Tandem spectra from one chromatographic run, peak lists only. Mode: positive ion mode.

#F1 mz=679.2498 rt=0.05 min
365.1332 , 1000
337.1033 , 370
366.1373 , 230
338.1081 , 78

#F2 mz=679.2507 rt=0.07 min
365.1348 , 1000
337.1028 , 444
366.1401 , 182
338.1088 , 94

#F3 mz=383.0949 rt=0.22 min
149.0559 , 1000
105.0287 , 847
199.0414 , 377
181.0315 , 126
225.0565 , 118
355.1015 , 115
150.0612 , 101
207.0459 , 58
227.0497 , 51
333.2389 , 49
163.0200 , 43
200.0453 , 39
226.0587 , 38
253.0565 , 36

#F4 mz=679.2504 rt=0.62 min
365.1339 , 1000
337.1014 , 511
366.1380 , 175
338.1061 , 89
367.1399 , 32

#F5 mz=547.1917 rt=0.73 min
337.1025 , 1000
338.1005 , 167
233.0727 , 128
238.9958 , 39

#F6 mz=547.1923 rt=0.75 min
337.1032 , 1000
338.1062 , 261
233.0754 , 171
339.1076 , 52

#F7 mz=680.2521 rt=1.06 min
365.1341 , 1000
337.1025 , 482
366.1363 , 175
338.1042 , 110

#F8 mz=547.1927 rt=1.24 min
337.1021 , 1000
338.1041 , 212
233.0746 , 154
191.0557 , 49
279.8929 , 42
185.0783 , 37
337.2116 , 36
401.9560 , 36
446.8698 , 35
309.0524 , 35
294.0425 , 34
142.9333 , 33
202.9470 , 32

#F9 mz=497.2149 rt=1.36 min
337.1032 , 1000
338.1081 , 270
365.1334 , 195
280.0127 , 87
284.1140 , 81
420.2940 , 67
414.8612 , 62
291.8567 , 62
194.9256 , 55
268.0388 , 53
312.9733 , 52
440.3232 , 52
342.9915 , 51
241.0590 , 49

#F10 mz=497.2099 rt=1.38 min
337.0997 , 1000
365.1284 , 396
338.1030 , 152
276.9590 , 103
339.2142 , 101
285.0744 , 74
300.8467 , 72
370.9921 , 66
342.3888 , 64
368.8185 , 58
217.0627 , 57
349.1424 , 57
307.9762 , 56
157.0827 , 55

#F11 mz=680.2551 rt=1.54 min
365.1337 , 1000
337.1027 , 526
366.1368 , 246
338.1064 , 100

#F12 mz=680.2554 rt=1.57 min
365.1340 , 1000
337.1030 , 446
366.1383 , 191
338.1082 , 79

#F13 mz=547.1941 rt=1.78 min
337.1042 , 1000
338.1071 , 276
233.0778 , 166
339.1079 , 59
335.9819 , 55
188.0998 , 44
235.0851 , 38
391.0314 , 38
424.0256 , 36
384.9143 , 33
201.0920 , 31
279.0185 , 31
508.4978 , 31
245.0485 , 31

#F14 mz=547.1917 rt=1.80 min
337.1039 , 1000
338.1035 , 140
233.0756 , 122
365.1401 , 41
339.1024 , 31

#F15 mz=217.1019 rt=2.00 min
215.0202 , 1000
105.0290 , 550
197.0072 , 490
202.0112 , 193
97.9891 , 193
178.9955 , 122
183.9995 , 121
105.0682 , 94
205.0859 , 84
174.9792 , 83
77.0334 , 82
112.9761 , 63
140.0064 , 62
175.0117 , 59

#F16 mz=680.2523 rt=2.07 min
365.1346 , 1000
337.1020 , 543
366.1365 , 268
338.1116 , 106
367.1469 , 56

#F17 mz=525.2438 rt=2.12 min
365.1337 , 1000
366.1357 , 185
338.1015 , 104
337.0986 , 73
435.0806 , 66
352.1179 , 54
194.2224 , 50
226.9351 , 48
357.0721 , 47
183.0987 , 43
214.1419 , 42
337.0183 , 40
445.1675 , 39
469.3177 , 39

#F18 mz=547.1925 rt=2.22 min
337.1028 , 1000
233.0725 , 236
338.1129 , 136
407.0472 , 87
197.0163 , 55
179.0303 , 54
319.0070 , 46
315.0402 , 42
338.0698 , 41
394.9886 , 41
309.0033 , 40
375.0034 , 39
326.1051 , 39
206.9366 , 38

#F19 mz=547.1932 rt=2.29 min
337.1049 , 1000
338.1054 , 342
233.0736 , 263
332.8778 , 92
401.4895 , 72
207.0307 , 68
173.9612 , 65
278.0254 , 60
188.0681 , 55
149.0598 , 53
235.0782 , 52
545.1509 , 52
315.1058 , 50
460.8933 , 50

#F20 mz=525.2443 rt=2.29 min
365.1323 , 1000
366.1323 , 164
366.1083 , 101
297.0286 , 90
358.0442 , 89
149.0579 , 73
285.0504 , 72
315.0250 , 68
247.0828 , 65
402.0526 , 64
184.0992 , 62
338.0915 , 62
143.0063 , 60
455.0042 , 58

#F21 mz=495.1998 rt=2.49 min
337.1009 , 1000
105.0288 , 110
338.1069 , 106
333.2427 , 61
227.0899 , 49
263.0793 , 48
268.1395 , 48
451.5160 , 47
215.0177 , 43
369.9829 , 41
302.9864 , 39
206.0957 , 39
230.9595 , 38
185.0939 , 38

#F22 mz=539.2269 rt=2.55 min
337.1043 , 1000
225.1056 , 385
338.1075 , 244
365.1352 , 238
356.9873 , 81
339.1092 , 80
269.0638 , 76
214.9617 , 75
451.1566 , 75
264.0770 , 70
298.9124 , 68
285.0779 , 60
494.9789 , 60
520.0455 , 57

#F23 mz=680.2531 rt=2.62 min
365.1335 , 1000
337.1017 , 673
366.1367 , 217
338.1051 , 96
367.1387 , 57

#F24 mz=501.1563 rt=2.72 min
501.1519 , 1000
137.0543 , 306
149.0549 , 239
264.9158 , 111
128.0670 , 110
301.0755 , 101
176.0584 , 94
231.0492 , 94
144.0729 , 91
102.0482 , 89
339.2245 , 87
296.0763 , 86
389.0872 , 80
236.0871 , 78

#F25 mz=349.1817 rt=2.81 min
185.0769 , 1000
125.0559 , 671
153.0509 , 546
154.0572 , 539
349.1826 , 344
110.0337 , 204
127.0322 , 160
174.0501 , 116
170.0570 , 111
111.0397 , 99
118.0445 , 75
93.9922 , 68
180.0068 , 64
212.0680 , 64

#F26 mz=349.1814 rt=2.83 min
185.0779 , 1000
153.0508 , 953
154.0585 , 762
349.1837 , 451
125.0540 , 292
110.0330 , 209
186.0806 , 111
203.0724 , 108
243.1346 , 97
211.0984 , 87
139.0398 , 85
221.0408 , 85
168.0763 , 84
119.0703 , 83

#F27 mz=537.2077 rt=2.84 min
337.1025 , 1000
338.1066 , 126
225.1072 , 102
223.0950 , 68
251.1193 , 48
183.1021 , 40
315.0714 , 37
365.1370 , 33
279.0685 , 32

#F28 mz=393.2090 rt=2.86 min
393.2079 , 1000
151.0359 , 257
123.0399 , 123
167.0699 , 113
121.0256 , 104
271.0824 , 102
183.0811 , 92
152.0381 , 81
206.0766 , 71
304.0748 , 70
215.0334 , 67
167.0170 , 64
107.0488 , 63
221.0744 , 63

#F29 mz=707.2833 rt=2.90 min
365.1336 , 1000
366.1378 , 206
291.0779 , 108
139.0340 , 74
517.1231 , 66
367.1418 , 53
285.1620 , 51
289.0598 , 49
397.1378 , 44
413.1350 , 34
365.2271 , 32
395.1562 , 32
355.1452 , 32
281.1285 , 31

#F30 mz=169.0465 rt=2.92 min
111.0041 , 1000
126.0271 , 203
141.0544 , 131
152.0157 , 95
143.0362 , 65
97.0239 , 65
112.0064 , 62
153.0115 , 52
94.0472 , 47

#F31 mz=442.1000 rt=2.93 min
185.0796 , 1000
241.1382 , 959
165.0492 , 533
313.1531 , 457
337.0906 , 436
289.0606 , 426
365.1940 , 409
245.0261 , 406
283.0061 , 402
354.1439 , 392
255.1244 , 382
216.0513 , 371
311.0519 , 364
98.9846 , 357

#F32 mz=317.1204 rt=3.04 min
149.0564 , 1000
105.0287 , 905
182.0547 , 496
179.0319 , 304
194.0544 , 300
178.0579 , 207
106.0312 , 188
166.0566 , 159
152.0431 , 159
150.0590 , 144
167.0661 , 143
170.0542 , 136
209.0795 , 124
125.0558 , 100

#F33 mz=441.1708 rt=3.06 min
441.1710 , 1000
251.1215 , 109
185.0410 , 106
204.0688 , 86
252.1249 , 83
438.2470 , 65
155.0270 , 53
279.1235 , 51
219.0496 , 47
411.1551 , 43
241.0893 , 41
158.0515 , 34
97.0260 , 33
167.0804 , 32

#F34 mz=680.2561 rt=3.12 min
365.1334 , 1000
337.1021 , 432
366.1376 , 335
338.1078 , 103

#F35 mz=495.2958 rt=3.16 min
495.2944 , 1000
466.2678 , 509
478.2672 , 251
350.1699 , 213
421.2090 , 185
467.2696 , 167
479.2462 , 147
337.1016 , 130
100.0723 , 113
283.1460 , 109
171.1480 , 82
112.1052 , 76
452.2610 , 74
215.1279 , 73

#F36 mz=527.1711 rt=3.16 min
525.2857 , 1000
283.1492 , 396
527.1737 , 307
267.1515 , 196
281.1316 , 176
467.1479 , 121
220.0649 , 117
465.1691 , 99
249.1107 , 93
338.1135 , 87
337.1022 , 83
185.0860 , 83
279.1158 , 79
365.1286 , 74

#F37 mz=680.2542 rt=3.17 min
365.1343 , 1000
337.1026 , 430
366.1364 , 263
338.1104 , 71
367.1359 , 51

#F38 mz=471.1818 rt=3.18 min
471.1815 , 1000
234.0860 , 393
185.0405 , 270
283.1450 , 178
267.1470 , 115
209.1072 , 111
149.0546 , 108
191.0744 , 106
267.0515 , 100
277.1037 , 96
365.1290 , 95
184.0703 , 93
235.0891 , 83
265.1360 , 77

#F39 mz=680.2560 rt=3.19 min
365.1343 , 1000
337.1017 , 599
366.1376 , 237
338.1073 , 97

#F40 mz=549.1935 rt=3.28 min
337.1034 , 1000
549.1917 , 613
338.1051 , 186
387.1372 , 141
365.1342 , 125
233.0744 , 67
366.1318 , 58
235.0885 , 57
267.1540 , 49
287.0910 , 49
185.0374 , 49
221.1152 , 49
283.0681 , 46
333.1113 , 43

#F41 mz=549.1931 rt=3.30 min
337.1024 , 1000
365.1329 , 255
338.1108 , 231
549.1946 , 188
233.0720 , 137
305.1352 , 124
481.2612 , 101
267.1580 , 87
181.0490 , 73
281.1360 , 73
189.0603 , 61
307.1105 , 59
210.1006 , 54
361.0982 , 51

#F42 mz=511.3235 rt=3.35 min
267.1539 , 1000
265.1382 , 167
268.1609 , 137
479.2424 , 58
131.0478 , 52
207.0935 , 51
277.1251 , 36
269.1577 , 32

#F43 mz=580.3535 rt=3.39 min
337.1023 , 1000
267.1551 , 550
338.1071 , 235
265.1411 , 231
365.1300 , 159
87.0369 , 130
131.0658 , 95
266.1371 , 83
207.0996 , 72
417.1518 , 70
89.0526 , 62
181.0430 , 58
297.0755 , 57
319.1002 , 55

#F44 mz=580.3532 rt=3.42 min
337.1027 , 1000
267.1538 , 681
338.1076 , 222
167.0649 , 199
387.1435 , 101
181.0466 , 91
267.1216 , 67
265.1374 , 61
417.1613 , 60
268.1590 , 55
365.1333 , 49
235.0973 , 44
219.0673 , 43
281.0836 , 40

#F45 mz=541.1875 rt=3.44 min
541.1863 , 1000
539.2649 , 328
337.1022 , 160
234.0793 , 159
329.0801 , 142
181.0469 , 132
479.1910 , 109
235.0986 , 96
281.1361 , 84
267.1530 , 81
481.1653 , 76
523.1801 , 70
297.1657 , 63
365.1505 , 63

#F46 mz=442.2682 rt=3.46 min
206.1145 , 1000
205.1315 , 173
207.1175 , 162
277.1885 , 139
442.2683 , 122
107.0461 , 121
276.2041 , 102
220.1325 , 88
294.2135 , 87
149.0541 , 77
425.2389 , 50
112.1089 , 43
278.1955 , 38

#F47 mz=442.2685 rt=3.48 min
206.1146 , 1000
107.0450 , 181
205.1306 , 177
207.1184 , 169
277.1879 , 130
442.2696 , 108
276.2036 , 107
425.2398 , 79
149.0550 , 63
223.1392 , 58
220.1300 , 47
233.0774 , 38
278.1926 , 35
294.2162 , 34

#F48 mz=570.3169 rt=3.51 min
249.1097 , 1000
570.3167 , 512
250.1120 , 136
219.0977 , 50
221.1163 , 49
237.1090 , 43
181.0473 , 39
251.1223 , 33
337.1022 , 33

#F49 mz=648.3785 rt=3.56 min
337.1028 , 1000
338.1084 , 139
149.0565 , 105
249.1093 , 91
133.0810 , 90
181.0473 , 45
177.1088 , 37
365.1391 , 36
495.1537 , 31

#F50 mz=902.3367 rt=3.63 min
160.0394 , 1000
350.1162 , 487
249.1096 , 188
191.0782 , 124
505.1282 , 100
267.1187 , 93
181.0442 , 90
199.0546 , 78
250.1193 , 77
351.1141 , 69
265.1369 , 62
661.1365 , 54
473.6881 , 51
575.2078 , 50

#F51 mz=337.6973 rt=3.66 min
215.0203 , 1000
321.1199 , 798
335.1483 , 761
162.0892 , 613
209.0664 , 586
181.0472 , 549
319.1503 , 518
293.1163 , 482
150.0606 , 461
223.0878 , 424
163.0231 , 404
273.0603 , 401
217.2101 , 390
258.0425 , 390

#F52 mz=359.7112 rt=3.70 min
163.0724 , 1000
105.0290 , 689
89.0548 , 254
256.0485 , 245
177.1063 , 240
181.0479 , 207
164.0753 , 185
197.0111 , 185
215.0161 , 173
133.0824 , 164
337.1691 , 145
149.0179 , 115
240.1152 , 112
283.1722 , 108

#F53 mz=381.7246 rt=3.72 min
133.0816 , 1000
177.1107 , 964
89.0556 , 889
359.1832 , 683
225.0666 , 489
249.1058 , 475
277.0959 , 467
380.1802 , 390
295.1025 , 371
229.0693 , 366
287.1424 , 354
206.0848 , 332
241.0694 , 327
116.0669 , 325

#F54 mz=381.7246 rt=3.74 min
133.0824 , 1000
359.1820 , 762
177.1096 , 642
89.0534 , 421
167.0665 , 350
240.0791 , 319
231.0751 , 317
222.0681 , 313
321.1233 , 280
215.0195 , 215
249.0852 , 211
277.0976 , 211
233.0634 , 208
262.1173 , 198

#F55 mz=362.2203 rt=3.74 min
163.0728 , 1000
105.0284 , 447
181.0439 , 191
164.0736 , 160
89.0575 , 103
106.0313 , 92
241.0344 , 74
182.0475 , 69
319.1056 , 68
175.1105 , 62
133.0816 , 62
159.1136 , 58
259.0478 , 51
177.1093 , 51

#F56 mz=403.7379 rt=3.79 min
133.0821 , 1000
177.1081 , 601
330.1054 , 240
167.0654 , 224
315.0800 , 217
89.0541 , 209
383.1564 , 166
217.0870 , 162
343.1158 , 160
331.1078 , 153
205.0819 , 151
384.1509 , 150
240.1091 , 147
221.1396 , 146

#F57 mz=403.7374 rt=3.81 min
133.0823 , 1000
330.1098 , 833
315.0826 , 832
383.1483 , 686
221.1360 , 617
177.1106 , 563
144.0742 , 510
384.1489 , 473
381.1914 , 444
89.0553 , 427
163.0738 , 418
291.0932 , 334
331.1073 , 306
247.0699 , 287

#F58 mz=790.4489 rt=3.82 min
790.4492 , 1000
451.1570 , 72
365.1292 , 52
211.1062 , 38
357.0717 , 36
555.1912 , 35
98.9849 , 35
181.0390 , 33
787.2614 , 33
496.6915 , 30
216.0816 , 29
181.0605 , 28
788.4417 , 28
234.0777 , 28

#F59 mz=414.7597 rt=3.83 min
133.0829 , 1000
177.1091 , 340
89.0549 , 253
87.0376 , 143
149.0541 , 129
221.1439 , 110
195.1177 , 108
181.0466 , 97
176.9995 , 94
261.1141 , 92
167.0707 , 89
150.0594 , 85
315.0763 , 85
134.0839 , 81

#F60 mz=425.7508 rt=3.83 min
133.0811 , 1000
177.1104 , 910
167.0652 , 871
221.1357 , 854
283.1725 , 436
124.0749 , 390
89.0539 , 374
262.1266 , 349
217.0954 , 339
225.1448 , 330
134.0862 , 307
191.0683 , 290
144.0731 , 287
188.0970 , 278

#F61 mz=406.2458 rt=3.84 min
272.1481 , 1000
133.0823 , 575
177.1060 , 253
233.0638 , 233
237.0323 , 152
89.0564 , 148
380.1839 , 123
221.1385 , 122
307.1493 , 116
181.0465 , 113
403.7068 , 106
102.0674 , 92
263.0745 , 92
167.0664 , 90

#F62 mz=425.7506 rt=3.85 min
133.0815 , 1000
177.1086 , 509
89.0549 , 457
221.1347 , 244
180.0998 , 236
403.2033 , 124
239.1436 , 120
283.1740 , 119
102.0616 , 107
87.0396 , 96
178.1106 , 95
167.0650 , 84
218.0949 , 83
303.1661 , 75

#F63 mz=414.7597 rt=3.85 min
133.0823 , 1000
177.1086 , 568
89.0559 , 553
124.0762 , 205
283.1735 , 203
102.0634 , 184
413.1765 , 134
221.1339 , 129
144.0732 , 119
111.0682 , 117
413.2067 , 110
412.2256 , 106
188.0934 , 106
210.1104 , 94

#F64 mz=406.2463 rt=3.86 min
272.1491 , 1000
273.1500 , 257
133.0818 , 246
404.1918 , 71
193.0811 , 59
177.1058 , 58
283.1711 , 52
89.0567 , 50
221.1324 , 43
345.1267 , 40
345.1979 , 35
151.0938 , 33
241.1012 , 32
247.0823 , 32

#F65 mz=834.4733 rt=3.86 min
834.4750 , 1000
603.2057 , 39
265.1030 , 35
536.1982 , 31
633.6794 , 27
415.2460 , 27
403.1722 , 26
831.5435 , 26
477.1353 , 25
417.2000 , 24
350.2087 , 24
473.1412 , 23
91.0517 , 23
627.1874 , 22

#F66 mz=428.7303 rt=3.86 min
428.7292 , 1000
133.0813 , 434
177.1089 , 188
425.7206 , 167
426.2284 , 85
89.0536 , 83
283.1704 , 70
221.1326 , 66
299.1248 , 57
151.0676 , 54
371.1766 , 51
173.0704 , 50
263.1266 , 49
247.0835 , 49

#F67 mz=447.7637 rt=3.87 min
177.1086 , 1000
133.0828 , 713
283.1704 , 602
89.0558 , 476
221.1336 , 248
134.0853 , 232
87.0398 , 218
370.0800 , 212
178.1120 , 203
446.1822 , 201
284.1367 , 190
144.0750 , 149
157.0826 , 133
445.1760 , 123

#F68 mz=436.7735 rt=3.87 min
133.0823 , 1000
177.1084 , 796
89.0549 , 560
435.2244 , 455
283.1740 , 341
87.0407 , 185
255.0953 , 180
175.0709 , 166
265.0901 , 147
151.0907 , 141
192.0694 , 141
279.0965 , 141
167.0652 , 136
221.1437 , 133

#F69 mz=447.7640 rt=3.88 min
133.0824 , 1000
177.1089 , 378
89.0545 , 350
370.0811 , 219
283.1703 , 199
131.0652 , 181
221.1349 , 140
175.0953 , 123
236.0328 , 108
178.1121 , 105
243.1485 , 90
265.1613 , 88
144.0753 , 84
134.0870 , 84

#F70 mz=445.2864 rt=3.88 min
133.0819 , 1000
177.1095 , 594
221.1348 , 224
89.0556 , 165
219.1212 , 101
188.0976 , 99
283.1686 , 98
375.2208 , 98
263.1165 , 93
309.1897 , 91
144.0737 , 90
175.0933 , 89
425.2205 , 87
222.1366 , 86

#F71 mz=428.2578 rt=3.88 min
133.0811 , 1000
89.0555 , 598
177.1081 , 552
221.1354 , 414
134.0868 , 406
102.0625 , 375
232.0686 , 352
426.2272 , 326
283.1774 , 323
399.1092 , 280
245.0676 , 277
425.7223 , 246
339.1965 , 209
268.0941 , 202

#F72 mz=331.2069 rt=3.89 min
149.0565 , 1000
105.0297 , 567
331.2080 , 451
106.0333 , 59
150.0596 , 56
149.0941 , 36

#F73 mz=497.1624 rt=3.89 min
497.1605 , 1000
437.1379 , 156
357.1100 , 121
213.0690 , 102
181.0463 , 68
133.0834 , 60
180.0945 , 52
227.0544 , 51
297.0980 , 49
326.1382 , 48
219.0572 , 46
466.1400 , 44
263.0796 , 44
400.1872 , 42

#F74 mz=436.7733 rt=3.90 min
133.0823 , 1000
435.2240 , 284
177.1074 , 273
249.1464 , 205
89.0550 , 124
211.0929 , 120
399.1850 , 104
251.1241 , 102
247.0983 , 100
188.0924 , 96
155.0947 , 95
166.0814 , 91
87.0381 , 79
400.1982 , 78

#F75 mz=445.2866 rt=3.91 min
133.0817 , 1000
177.1092 , 568
221.1359 , 258
89.0556 , 203
283.1722 , 176
175.0967 , 129
134.0832 , 95
239.1485 , 94
124.0756 , 81
131.0667 , 75
245.0660 , 73
425.2220 , 71
223.1299 , 66
178.1132 , 65

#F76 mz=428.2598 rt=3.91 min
232.0667 , 1000
133.0820 , 822
261.0387 , 785
89.0561 , 388
177.1100 , 277
243.0280 , 270
124.0750 , 213
263.0751 , 199
80.0504 , 160
233.0739 , 158
279.0475 , 152
269.0598 , 134
239.1247 , 122
225.0157 , 114

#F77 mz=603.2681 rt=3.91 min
415.1620 , 1000
263.0775 , 798
245.0666 , 296
416.1646 , 216
227.0555 , 139
433.1732 , 84
281.0898 , 80
264.0803 , 67
417.1674 , 41

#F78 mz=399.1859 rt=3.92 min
229.0896 , 1000
211.0894 , 909
247.0993 , 825
230.0906 , 171
193.0683 , 147
248.1011 , 135
191.0714 , 124
381.1759 , 120
399.1832 , 111
249.0979 , 94
231.0896 , 84
212.0848 , 81
203.1120 , 57
213.0777 , 51

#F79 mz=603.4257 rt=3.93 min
415.2710 , 1000
263.1465 , 556
245.1317 , 222
416.2757 , 168
227.1157 , 110
281.1616 , 74
433.2841 , 68
264.1519 , 50
337.1938 , 46
601.3987 , 37
246.1352 , 37
417.2773 , 37
365.2307 , 32

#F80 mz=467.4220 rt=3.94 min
133.1172 , 1000
177.1552 , 847
89.0781 , 427
221.1935 , 259
283.2478 , 236
188.1480 , 124
134.1232 , 97
265.2311 , 94
199.1752 , 88
146.1299 , 85
144.1098 , 74
465.3699 , 73
175.1376 , 67
131.1006 , 65

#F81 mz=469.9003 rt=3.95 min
133.1170 , 1000
177.1546 , 710
89.0785 , 551
283.2493 , 298
221.1931 , 267
144.1107 , 154
166.1306 , 139
467.3786 , 89
87.0618 , 79
134.1213 , 73
210.1691 , 64
188.1480 , 63
178.1591 , 63
131.0986 , 61

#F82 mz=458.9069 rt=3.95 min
133.1171 , 1000
177.1553 , 596
89.0788 , 319
87.0613 , 136
283.2501 , 127
155.1371 , 107
268.1638 , 93
239.2065 , 89
457.3626 , 85
265.2317 , 82
134.1215 , 79
221.1925 , 76
188.1430 , 74
456.8601 , 72

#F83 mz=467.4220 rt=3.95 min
133.1164 , 1000
177.1548 , 691
89.0782 , 376
221.1926 , 303
283.2478 , 256
239.2109 , 122
144.1110 , 121
309.2702 , 90
327.2863 , 87
178.1604 , 83
465.3649 , 77
155.1359 , 73
265.2299 , 66
259.1556 , 60

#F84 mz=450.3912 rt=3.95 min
133.1183 , 1000
177.1556 , 360
89.0784 , 264
259.1550 , 220
131.1018 , 205
239.2043 , 127
269.1642 , 119
337.7756 , 107
448.3517 , 104
260.1555 , 99
107.0678 , 98
175.1365 , 95
283.2492 , 93
291.1711 , 88

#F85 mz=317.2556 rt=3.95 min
107.0727 , 1000
105.0564 , 231
133.0957 , 187
149.0951 , 142
145.0991 , 97
105.0918 , 67
147.1152 , 53
108.0766 , 51
211.1262 , 50
106.0590 , 42

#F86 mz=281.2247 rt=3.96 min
107.0731 , 1000
133.0950 , 295
105.0916 , 148
145.0998 , 114
147.1139 , 105
108.0759 , 85
98.9971 , 81
207.0866 , 70
103.0762 , 63
135.0300 , 56
115.0794 , 50
146.1058 , 50
181.0614 , 48
225.0959 , 45

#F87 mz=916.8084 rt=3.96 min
133.1168 , 1000
916.8106 , 912
177.1540 , 660
899.7812 , 291
221.1946 , 228
900.7797 , 217
219.1777 , 191
89.0780 , 121
439.2981 , 109
501.3376 , 108
485.4246 , 98
573.3521 , 97
490.8445 , 88
131.1007 , 85

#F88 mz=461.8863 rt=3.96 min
133.1166 , 1000
177.1543 , 578
89.0782 , 555
166.1277 , 328
268.1643 , 210
144.1074 , 189
261.1710 , 165
102.0894 , 156
221.1942 , 156
249.2114 , 121
87.0567 , 113
283.2474 , 103
90.0848 , 102
180.1459 , 98

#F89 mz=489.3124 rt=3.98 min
133.0826 , 1000
177.1091 , 657
89.0550 , 323
221.1367 , 261
283.1718 , 182
144.0718 , 130
175.0932 , 116
166.0874 , 91
134.0843 , 88
131.0668 , 86
188.1005 , 82
265.1633 , 70
155.0949 , 65
124.0770 , 56

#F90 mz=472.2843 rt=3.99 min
133.0827 , 1000
263.1227 , 579
177.1094 , 451
89.0544 , 361
261.1082 , 264
233.0787 , 194
285.1121 , 153
262.1076 , 112
283.1737 , 108
102.0671 , 108
134.0857 , 107
124.0776 , 99
234.0782 , 89
355.1012 , 82

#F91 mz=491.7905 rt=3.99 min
133.0821 , 1000
177.1087 , 502
89.0544 , 293
283.1747 , 195
233.0738 , 134
221.1357 , 108
279.1133 , 89
166.0866 , 78
301.0948 , 76
281.1342 , 74
87.0403 , 71
188.0995 , 67
279.0676 , 65
303.0260 , 63

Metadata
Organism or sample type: Homo sapiens
Mass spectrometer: maXis
Study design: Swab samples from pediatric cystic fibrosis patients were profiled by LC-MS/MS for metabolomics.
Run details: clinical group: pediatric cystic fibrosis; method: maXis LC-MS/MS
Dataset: Pediatric CF samples
MassIVE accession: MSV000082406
